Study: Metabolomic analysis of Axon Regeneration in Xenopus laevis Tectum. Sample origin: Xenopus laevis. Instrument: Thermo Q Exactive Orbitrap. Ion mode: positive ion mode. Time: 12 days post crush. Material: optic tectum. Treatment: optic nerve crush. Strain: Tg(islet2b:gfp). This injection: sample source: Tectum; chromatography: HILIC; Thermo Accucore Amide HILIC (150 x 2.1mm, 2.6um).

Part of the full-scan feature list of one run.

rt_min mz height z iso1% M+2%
1.70 94.0655 8.4e5 - - -
1.70 129.1386 8.4e5 - - -
1.70 454.3728 8.3e5 - - -
1.70 414.2141 8.3e5 - - -
1.70 195.1489 8.3e5 - - -
1.70 410.3466 8.2e5 - - -
1.70 268.2112 8.0e5 - - -
1.70 786.4749 8.0e5 - - -
1.70 570.4560 7.9e5 - - -
1.70 449.3478 7.8e5 - - -
1.70 405.2600 7.8e5 - - -
1.70 71.0821 7.7e5 - - -
1.70 391.1929 7.5e5 - - -
1.70 389.2503 7.5e5 - - -
1.70 319.1147 7.4e5 - - -
1.70 600.4665 7.4e5 - - -
1.70 424.3623 7.2e5 - - -
1.70 372.2218 7.1e5 - - -
1.70 101.1076 7.1e5 - - -
1.70 542.4252 7.1e5 - - -
1.70 148.0966 7.1e5 - - -
1.70 387.0863 7.1e5 - - -
1.70 752.5134 6.9e5 - - -
1.70 254.1592 6.8e5 - - -
1.70 434.2659 6.8e5 - - -
1.70 666.3891 6.8e5 - - -
1.70 460.2671 6.7e5 - - -
1.70 495.0895 6.7e5 - - -
1.70 89.0592 6.5e5 - - -
1.70 259.1147 6.5e5 - - -
1.70 299.1208 6.4e5 - - -
1.70 416.2480 6.3e5 - - -
1.70 484.3835 6.3e5 - - -
1.70 215.1249 6.2e5 - - -
1.70 90.9771 6.2e5 - - -
1.70 518.3160 6.2e5 1 4 -
1.70 140.0680 6.1e5 - - -
1.70 477.3426 6.0e5 - - -
1.70 108.0809 5.9e5 - - -
1.70 430.2426 5.9e5 - - -
1.70 614.4824 5.9e5 - - -
1.70 763.3783 5.9e5 - - -
1.70 141.1020 5.8e5 - - -
1.70 534.3106 5.8e5 - - -
1.70 116.1435 5.8e5 - - -
1.70 548.3624 5.8e5 1 8 -
1.70 473.3435 5.7e5 - - -
1.70 591.3853 5.6e5 1 16 6
1.70 405.0522 5.5e5 - - -
1.70 472.3623 5.5e5 - - -
1.70 402.2324 5.4e5 - - -
1.70 572.4356 5.4e5 - - -
1.70 326.2530 5.4e5 - - -
1.70 528.4090 5.4e5 - - -
1.70 276.2684 5.3e5 - - -
1.70 658.5084 5.3e5 - - -
1.70 446.2585 5.3e5 - - -
1.70 155.1176 5.3e5 - - -
1.70 578.3364 5.2e5 - - -
1.70 644.4924 5.2e5 - - -
1.70 399.2498 5.2e5 - - -
1.70 74.0719 5.1e5 - - -
1.70 123.0553 5.1e5 - - -
1.70 669.4169 5.1e5 - - -
1.70 578.3733 5.0e5 - - -
1.70 490.2847 4.9e5 - - -
1.70 85.0765 4.8e5 - - -
1.70 796.5399 4.8e5 - - -
1.70 90.0918 4.8e5 - - -
1.70 460.2743 4.8e5 - - -
1.70 504.3000 4.7e5 - - -
1.70 173.0781 4.6e5 - - -
1.70 490.3211 4.5e5 - - -
1.70 495.2196 4.4e5 - - -
1.70 688.5196 4.4e5 - - -
1.70 702.5342 4.4e5 - - -
1.70 629.3131 4.4e5 - - -
1.70 483.1643 4.4e5 - - -
1.70 115.1231 4.3e5 - - -
1.70 678.4760 4.2e5 - - -
1.70 630.4770 4.2e5 - - -
1.70 314.2164 4.1e5 - - -
1.70 516.3885 4.1e5 - - -
1.70 358.2429 4.1e5 - - -
1.70 710.4151 4.1e5 - - -
1.70 380.3360 4.0e5 - - -
1.70 396.3310 4.0e5 - - -
1.70 200.2005 4.0e5 - - -
1.70 165.1384 4.0e5 - - -
1.70 562.3425 4.0e5 - - -
1.70 534.3474 4.0e5 - - -
1.70 280.1903 3.9e5 - - -
1.70 830.5016 3.9e5 - - -
1.70 546.3987 3.8e5 - - -
1.70 168.0652 3.8e5 - - -
1.70 489.3178 3.8e5 - - -
1.70 240.9665 3.6e5 - - -
1.70 592.3524 3.5e5 - - -
1.70 156.0418 3.5e5 - - -
1.70 336.2737 3.5e5 - - -
1.70 425.2860 3.5e5 - - -
1.70 91.0540 3.5e5 - - -
1.88 344.2267 1.2e6 1 15 2
1.88 608.3832 1.2e6 1 31 5
1.88 300.2007 6.5e5 1 14 -
1.88 256.1746 3.1e5 - - -
1.88 316.2108 2.8e5 - - -
1.88 279.0924 2.4e5 - - -
1.88 113.1073 2.2e5 - - -
1.88 328.2318 1.9e5 1 14 11
1.88 353.1441 1.8e5 1 30 -
1.88 460.3100 1.6e5 1 18 -
1.88 372.2579 1.6e5 - - -
1.88 416.2839 1.6e5 1 24 -
1.88 284.2058 1.5e5 - - -
1.90 104.1071 1.5e6 - - -
1.93 136.0614 5.3e5 - - -
2.02 102.0915 1.7e6 1 4 -
2.02 305.1561 1.2e6 1 14 -
2.02 261.1300 1.1e6 - - -
2.02 146.1171 1.0e6 1 10 -
2.02 585.2865 9.1e5 1 25 -
2.02 453.2082 9.0e5 1 15 6
2.02 497.2343 8.9e5 1 24 -
2.02 349.1821 8.9e5 1 12 -
2.02 541.2604 8.8e5 1 25 -
2.02 79.9902 8.3e5 - - -
2.02 217.1040 8.3e5 - - -
2.02 409.1821 8.3e5 1 18 -
2.02 393.2081 8.1e5 1 16 -
2.02 300.3251 8.1e5 1 20 -
2.02 629.3126 7.8e5 1 27 -
2.02 365.1561 7.4e5 1 18 -
2.02 88.1124 7.0e5 - - -
2.02 437.2343 6.8e5 - - -
2.02 167.1539 6.6e5 - - -
2.02 205.0788 6.6e5 1 17 -
2.02 481.2604 6.4e5 - - -
2.02 282.3147 5.3e5 1 19 -
2.02 321.1299 4.4e5 - - -
2.02 212.1486 3.7e5 - - -
2.02 277.1040 3.5e5 - - -
2.02 119.0852 3.1e5 - - -
2.02 198.0971 2.8e5 - - -
2.02 180.0584 2.6e5 - - -
2.02 301.2039 2.5e5 - - -
2.02 87.0920 2.5e5 - - -
2.02 133.0758 2.4e5 - - -
2.02 421.3158 2.3e5 - - -
2.02 95.0606 2.3e5 - - -
2.02 337.1453 2.1e5 - - -
2.02 69.0453 2.0e5 - - -
2.02 132.1017 1.9e5 - - -
2.02 478.2914 1.7e5 - - -
2.02 314.3043 1.7e5 - - -
2.02 233.0779 1.5e5 - - -
2.02 203.1749 1.5e5 - - -
2.02 430.2634 1.5e5 1 27 -
2.02 270.2783 1.5e5 - - -
2.02 312.2886 1.4e5 - - -
2.02 553.3121 1.4e5 - - -
2.02 296.2938 1.4e5 - - -
2.02 597.3381 1.4e5 - - -
2.02 257.1780 1.4e5 - - -
2.02 587.2729 1.4e5 - - -
2.02 493.3119 1.3e5 - - -
2.07 118.0862 4.5e5 - - -
2.07 215.1249 1.6e5 - - -
2.07 144.9818 1.5e5 - - -
2.09 132.0030 1.4e5 - - -
2.11 333.3272 1.7e5 1 17 -
2.16 497.2344 1.7e6 1 28 -
2.16 393.2083 1.7e6 1 19 -
2.16 300.3253 1.7e6 1 22 -
2.16 673.3388 1.7e6 1 32 -
2.16 282.3148 1.7e6 1 20 24
2.16 349.1823 1.7e6 1 14 -
2.16 105.1105 1.7e6 - - -
2.16 177.0879 1.7e6 1 10 -
2.16 365.1562 1.6e6 1 16 -
2.16 613.3389 1.4e6 1 27 -
2.16 437.2345 1.4e6 1 16 -
2.16 481.2606 1.3e6 1 16 -
2.16 318.2914 1.3e6 1 18 22
2.16 569.3128 1.3e6 1 29 -
2.16 328.2320 1.3e6 1 20 14
2.16 525.2867 1.2e6 1 23 -
2.16 657.3648 1.1e6 1 31 9
2.16 95.0607 1.1e6 - - -
2.16 532.3829 1.1e6 1 30 -
2.16 576.4088 1.1e6 1 28 -
2.16 91.0545 1.1e6 - - -
2.16 333.3289 9.8e5 - - -
2.16 100.1123 9.7e5 - - -
2.16 620.4351 9.7e5 1 33 -
2.16 324.1503 8.5e5 1 22 -
2.16 81.0452 8.3e5 - - -
2.16 610.3700 7.8e5 1 28 28
2.16 277.1042 7.8e5 - - -
2.16 123.0791 7.8e5 - - -
